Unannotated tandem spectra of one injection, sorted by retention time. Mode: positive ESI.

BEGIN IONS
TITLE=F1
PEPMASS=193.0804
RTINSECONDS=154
135.044 999
107.050 696
136.048 203
98.057 73
121.027 70
147.088 70
125.940 65
80.946 57
84.962 56
135.010 53
176.984 52
108.052 49
188.925 48
170.925 46
178.895 46
171.074 44
132.928 43
148.929 43
143.905 39
185.038 38
165.063 33
END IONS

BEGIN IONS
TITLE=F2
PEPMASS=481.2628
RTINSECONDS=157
481.259 999
232.909 92
244.926 87
164.918 85
181.095 85
199.949 85
282.895 85
300.991 85
378.860 85
269.187 83
87.056 77
340.090 76
451.078 76
86.100 74
203.066 74
274.091 74
286.966 74
397.839 74
421.134 72
306.886 66
198.986 63
206.923 63
256.930 63
336.835 63
363.828 63
160.937 59
179.082 59
214.917 59
108.996 57
344.867 57
352.968 57
271.120 55
272.826 53
416.906 53
221.871 48
328.876 46
END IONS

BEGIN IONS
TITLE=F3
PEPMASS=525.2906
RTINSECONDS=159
525.290 999
263.021 137
370.060 114
167.078 109
112.052 107
268.932 100
211.141 98
403.965 93
363.915 86
109.031 84
262.923 84
410.858 84
442.191 84
430.195 82
110.069 79
323.013 79
389.891 79
209.007 77
215.987 77
399.724 70
519.960 70
293.963 65
397.805 61
178.938 54
361.041 51
423.939 49
END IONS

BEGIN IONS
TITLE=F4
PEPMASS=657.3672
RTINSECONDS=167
657.364 999
84.081 174
440.771 169
171.074 156
312.932 146
376.698 146
458.874 141
411.046 138
518.963 128
622.045 128
397.130 125
328.796 115
364.892 115
322.837 110
352.904 110
269.700 108
432.960 108
492.214 100
282.143 97
571.965 97
464.989 95
226.155 92
323.065 92
378.113 92
474.120 90
173.097 87
602.016 87
440.998 85
488.974 85
575.859 85
170.095 82
377.189 82
420.938 82
555.744 82
129.102 79
366.862 79
END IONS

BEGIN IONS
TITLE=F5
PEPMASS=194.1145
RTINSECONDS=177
135.043 999
107.051 673
136.057 119
155.081 106
98.059 104
108.054 100
83.086 93
131.913 93
169.138 87
103.947 80
149.012 78
134.941 70
80.992 67
106.978 67
134.925 54
END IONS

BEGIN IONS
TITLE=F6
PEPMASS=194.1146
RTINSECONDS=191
135.044 999
107.049 796
136.047 161
108.053 129
97.962 109
143.941 98
166.908 83
169.951 76
150.891 74
168.029 74
154.025 70
134.109 68
125.073 63
76.928 54
138.101 50
END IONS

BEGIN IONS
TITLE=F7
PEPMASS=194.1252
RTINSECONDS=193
135.045 999
107.050 736
97.991 199
105.069 116
174.110 96
149.927 89
147.916 82
135.100 78
104.007 75
88.014 69
97.968 68
133.915 68
103.958 64
108.043 59
108.920 57
130.064 50
130.883 44
END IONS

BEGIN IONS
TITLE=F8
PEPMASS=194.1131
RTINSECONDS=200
135.045 999
107.050 831
99.004 124
108.060 91
80.991 74
152.986 74
171.067 74
116.924 73
149.014 70
78.997 64
84.957 64
170.965 59
116.939 58
128.953 58
192.097 58
99.989 53
136.922 50
118.908 44
134.081 39
END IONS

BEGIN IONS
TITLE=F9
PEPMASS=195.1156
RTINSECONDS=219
135.044 999
107.052 347
84.962 148
123.097 104
195.115 99
97.992 92
139.012 76
136.052 72
137.045 71
97.066 69
156.958 69
129.907 62
162.089 57
131.161 56
131.093 51
136.920 49
178.901 49
175.029 44
169.076 39
91.055 36
END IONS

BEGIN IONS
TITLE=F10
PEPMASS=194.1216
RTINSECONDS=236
135.044 999
121.956 275
164.006 106
107.059 100
113.030 92
166.999 75
143.033 71
107.046 60
150.893 44
166.068 44
148.107 40
END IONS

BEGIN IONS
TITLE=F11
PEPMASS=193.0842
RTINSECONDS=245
135.044 999
107.048 658
166.029 101
122.018 99
110.976 89
95.047 85
136.047 80
84.957 78
108.048 76
178.889 76
104.999 46
END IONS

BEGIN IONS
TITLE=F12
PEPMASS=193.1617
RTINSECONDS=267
135.045 999
107.050 379
105.073 138
108.051 115
96.095 89
77.042 78
120.078 72
88.996 70
95.073 70
139.056 54
132.902 49
118.909 38
END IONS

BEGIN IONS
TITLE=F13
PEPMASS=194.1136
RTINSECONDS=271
135.044 999
107.050 911
194.116 171
97.995 125
165.046 111
108.054 102
148.953 94
136.974 90
150.908 88
109.924 75
108.961 73
110.942 73
167.115 73
174.938 69
80.964 63
166.086 60
123.967 58
180.909 56
96.996 48
80.051 44
END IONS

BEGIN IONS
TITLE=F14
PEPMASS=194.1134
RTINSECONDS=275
107.049 999
135.044 977
194.113 270
108.054 168
169.135 124
152.971 95
80.992 80
136.046 78
143.990 66
118.909 63
124.003 63
118.949 59
124.990 59
115.961 56
118.932 56
143.000 44
79.056 42
181.061 41
113.938 34
END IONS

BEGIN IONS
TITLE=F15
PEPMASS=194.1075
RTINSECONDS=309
135.044 999
107.050 541
98.059 224
134.067 155
116.021 126
151.058 98
77.042 96
133.065 94
167.117 92
108.055 85
136.045 73
160.926 71
102.973 65
149.966 57
END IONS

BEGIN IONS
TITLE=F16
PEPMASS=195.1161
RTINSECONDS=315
107.050 999
135.043 965
108.052 214
98.063 206
176.938 109
189.048 99
83.942 86
123.042 75
160.899 73
152.087 71
136.031 42
END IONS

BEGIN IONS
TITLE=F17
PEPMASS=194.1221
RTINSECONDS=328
135.044 999
107.049 882
121.028 158
136.049 125
194.119 88
83.059 74
109.065 74
139.032 68
79.056 61
93.057 57
108.053 57
107.019 51
84.962 48
107.084 44
END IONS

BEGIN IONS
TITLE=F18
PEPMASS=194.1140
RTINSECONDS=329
135.044 999
107.050 738
136.048 135
77.038 117
84.958 106
106.075 97
124.975 92
154.072 88
86.004 83
138.955 79
121.029 76
113.963 63
139.046 61
112.026 52
END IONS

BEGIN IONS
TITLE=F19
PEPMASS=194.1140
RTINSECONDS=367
135.044 999
107.050 619
108.052 228
139.110 161
136.045 108
83.945 80
151.007 68
85.947 50
149.071 42
END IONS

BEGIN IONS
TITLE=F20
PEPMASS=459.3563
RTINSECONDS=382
459.353 999
125.021 111
355.135 97
121.100 87
128.951 74
252.877 71
90.977 67
318.142 63
169.045 58
334.116 52
277.996 48
280.915 45
184.888 43
406.987 37
END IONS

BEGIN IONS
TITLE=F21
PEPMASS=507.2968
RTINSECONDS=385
303.188 999
174.951 938
187.154 561
505.344 500
505.433 489
240.271 479
307.079 469
213.058 459
258.110 459
158.058 449
505.208 428
324.203 418
196.939 387
371.150 387
121.026 377
361.239 377
359.220 367
90.977 347
128.953 347
197.079 347
217.051 347
113.021 316
239.085 306
442.287 306
505.250 306
420.116 286
234.118 275
403.785 265
291.187 255
377.249 255
437.192 245
505.298 224
END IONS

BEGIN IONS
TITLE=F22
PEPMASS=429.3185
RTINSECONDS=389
429.317 999
90.977 450
158.962 234
226.955 93
121.103 47
130.160 44
279.993 41
371.228 38
426.459 38
427.298 37
180.899 33
261.126 32
427.334 32
324.321 31
325.335 31
253.146 29
241.234 23
427.080 23
END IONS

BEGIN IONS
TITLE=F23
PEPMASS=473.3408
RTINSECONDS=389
473.345 999
200.951 227
83.063 146
471.325 84
120.081 78
341.205 62
457.299 62
189.010 61
84.082 58
200.800 58
395.288 54
150.973 48
374.200 46
415.306 46
END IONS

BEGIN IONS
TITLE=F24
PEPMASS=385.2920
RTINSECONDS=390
385.293 999
225.042 324
223.064 180
149.045 117
299.058 110
281.052 66
207.033 58
284.031 43
192.989 41
242.139 41
169.091 38
283.033 38
226.045 35
243.046 34
161.106 32
169.036 32
383.286 32
289.087 31
369.193 30
383.113 29
182.895 28
302.868 28
167.051 26
266.993 25
226.866 23
209.012 21
339.042 18
END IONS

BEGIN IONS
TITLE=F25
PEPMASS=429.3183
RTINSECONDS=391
429.317 999
158.964 259
90.977 207
226.949 92
184.890 30
123.080 27
371.279 23
414.291 23
161.151 22
248.027 22
427.306 22
312.293 21
212.194 19
331.680 19
181.021 18
293.209 17
427.338 17
289.023 16
333.210 14
END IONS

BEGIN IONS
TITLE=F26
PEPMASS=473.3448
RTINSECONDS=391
473.344 999
200.953 167
415.296 147
158.960 114
185.885 68
240.922 68
262.864 50
196.025 46
350.205 45
103.076 43
416.297 43
90.977 40
306.235 40
106.072 38
471.350 35
413.155 31
317.044 30
226.885 29
272.159 29
208.885 28
132.988 26
END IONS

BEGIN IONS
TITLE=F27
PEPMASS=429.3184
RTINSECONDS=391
429.319 999
90.977 531
158.965 498
226.956 209
427.295 87
111.003 54
83.088 50
184.890 49
85.068 47
95.089 39
185.169 36
371.289 36
80.948 35
311.297 35
399.791 35
427.230 32
188.919 28
144.992 27
324.334 27
373.290 25
110.105 21
END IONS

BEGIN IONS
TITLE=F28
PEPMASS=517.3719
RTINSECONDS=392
517.372 999
128.953 129
249.147 72
244.843 69
515.382 61
338.854 52
475.346 52
243.854 48
329.099 40
336.079 39
419.223 39
381.298 35
397.238 34
252.879 32
455.337 31
END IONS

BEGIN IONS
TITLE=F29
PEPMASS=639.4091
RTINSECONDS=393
639.409 999
200.954 254
221.118 170
416.106 122
302.183 105
285.012 103
194.962 101
512.793 93
232.913 90
348.895 84
636.438 82
218.921 80
91.983 76
363.863 76
309.188 74
311.927 74
315.198 72
389.929 69
164.934 67
264.930 67
433.022 67
317.079 65
437.210 65
310.310 63
362.840 61
457.288 59
370.943 50
503.401 48
267.125 46
637.364 42
END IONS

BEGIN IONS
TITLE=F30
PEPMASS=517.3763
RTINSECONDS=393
517.370 999
128.952 155
258.277 119
164.918 115
245.150 103
184.889 91
265.143 89
244.922 81
500.249 75
207.138 68
313.207 66
130.904 64
231.063 62
473.341 58
244.016 56
330.203 56
346.793 54
515.359 52
243.056 50
264.871 50
384.760 42
END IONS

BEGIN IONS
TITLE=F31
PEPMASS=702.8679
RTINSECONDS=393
226.952 999
158.964 429
294.863 197
90.975 195
571.211 148
353.097 122
449.144 113
360.858 110
331.132 108
447.054 108
320.859 106
307.127 103
437.166 98
610.261 94
483.202 89
128.956 87
151.067 84
162.941 84
226.891 80
324.834 80
419.138 77
551.177 75
400.148 73
310.920 70
636.430 68
365.032 66
433.336 66
480.781 66
640.842 63
342.817 61
387.091 61
498.926 61
574.851 61
345.239 59
594.857 59
430.917 56
END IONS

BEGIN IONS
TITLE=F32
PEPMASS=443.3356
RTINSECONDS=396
443.338 999
128.953 126
441.319 101
441.451 95
184.900 81
441.229 73
386.219 68
243.106 60
440.204 57
216.923 52
441.281 52
440.421 47
284.855 36
END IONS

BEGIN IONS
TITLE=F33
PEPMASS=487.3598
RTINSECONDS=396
487.359 999
256.262 169
283.264 163
485.344 115
158.968 96
410.126 91
255.238 84
161.025 82
257.264 73
228.229 64
257.231 64
485.479 63
79.053 61
238.924 61
128.955 58
197.087 58
200.949 57
246.233 57
359.208 55
375.198 55
90.979 54
226.115 54
229.230 52
255.046 52
484.469 52
251.138 51
262.870 49
339.257 49
285.808 42
166.150 39
484.120 36
END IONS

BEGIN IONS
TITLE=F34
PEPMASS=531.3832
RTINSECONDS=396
531.389 999
200.952 199
90.978 189
184.889 107
528.538 90
180.051 88
529.365 85
179.071 69
237.110 68
302.862 68
277.215 65
475.323 60
256.988 55
392.222 55
185.135 54
252.872 54
278.982 51
289.152 49
339.133 49
364.854 49
308.834 47
529.254 47
235.140 44
395.077 44
420.906 44
388.248 39
489.359 36
477.332 35
END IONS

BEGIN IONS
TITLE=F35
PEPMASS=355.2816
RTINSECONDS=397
355.282 999
133.067 175
115.057 168
99.027 130
127.058 112
113.042 110
77.007 98
333.161 95
134.069 92
174.104 91
119.053 77
230.137 75
96.996 74
117.037 72
154.113 72
148.084 71
313.213 66
139.114 65
120.055 57
90.976 56
91.022 56
328.071 56
123.049 54
315.286 54
81.001 53
97.048 53
295.234 48
351.295 48
292.215 45
124.110 44
248.212 41
353.260 41
145.072 36
143.050 30
END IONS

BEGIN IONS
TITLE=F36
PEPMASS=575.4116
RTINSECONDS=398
575.413 999
573.393 64
541.349 52
158.964 49
437.191 39
573.846 36
86.104 35
144.929 35
345.032 33
429.139 33
236.136 31
277.176 29
200.946 28
571.980 28
198.958 28
394.977 28
442.291 28
493.339 26
499.302 26
284.804 24
305.137 24
90.978 23
573.218 22
353.179 20
371.153 20
572.924 17
315.195 16
END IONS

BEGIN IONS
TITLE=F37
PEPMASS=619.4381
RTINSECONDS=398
619.438 999
540.008 948
477.990 321
455.978 201
475.999 196
558.017 181
413.976 180
415.973 154
393.971 146
351.960 114
336.930 98
311.948 97
245.939 92
309.948 86
291.939 80
329.962 80
541.015 77
287.945 75
371.968 75
354.939 72
353.951 68
457.998 68
373.970 64
232.932 60
559.033 60
391.966 55
352.950 54
383.162 52
248.981 51
146.034 50
351.936 50
617.320 50
246.920 49
347.166 48
109.067 46
185.951 44
END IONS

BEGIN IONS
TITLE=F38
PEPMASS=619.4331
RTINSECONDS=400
540.004 999
477.989 415
455.984 268
558.015 264
541.018 153
413.975 142
331.957 139
617.411 138
269.938 128
475.989 122
457.987 112
391.965 108
396.962 106
289.948 103
393.970 92
352.943 83
292.931 71
415.966 69
85.104 66
274.927 66
351.955 66
270.995 64
227.965 62
436.004 61
458.983 60
478.963 60
547.872 58
434.971 57
371.958 55
267.943 54
310.130 54
290.936 52
191.970 49
207.953 49
478.098 49
125.118 47
END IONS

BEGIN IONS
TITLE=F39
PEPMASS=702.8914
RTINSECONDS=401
226.952 999
158.964 169
294.864 166
90.977 128
362.919 122
434.993 75
430.903 68
184.892 62
203.067 60
431.843 55
439.371 55
456.780 55
363.847 52
357.138 51
471.280 46
336.896 45
227.954 43
664.986 43
83.062 41
226.877 41
362.859 41
216.945 37
430.837 37
200.956 36
476.162 36
699.356 36
530.872 35
104.102 34
159.968 34
291.903 34
700.930 32
700.127 31
95.086 30
426.808 30
496.849 29
544.781 29
END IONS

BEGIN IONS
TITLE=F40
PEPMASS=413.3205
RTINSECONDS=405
413.325 999
119.084 173
411.309 173
90.981 129
184.977 113
93.068 87
117.139 85
344.215 78
121.100 74
411.257 71
353.240 69
169.977 62
394.327 53
END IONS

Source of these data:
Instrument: maXis
Study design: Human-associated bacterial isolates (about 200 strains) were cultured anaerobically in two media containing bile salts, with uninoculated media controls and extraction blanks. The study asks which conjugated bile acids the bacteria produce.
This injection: method: polar C18 reverse phase, positive ESI, maXis Q-ToF; run type: blank
Data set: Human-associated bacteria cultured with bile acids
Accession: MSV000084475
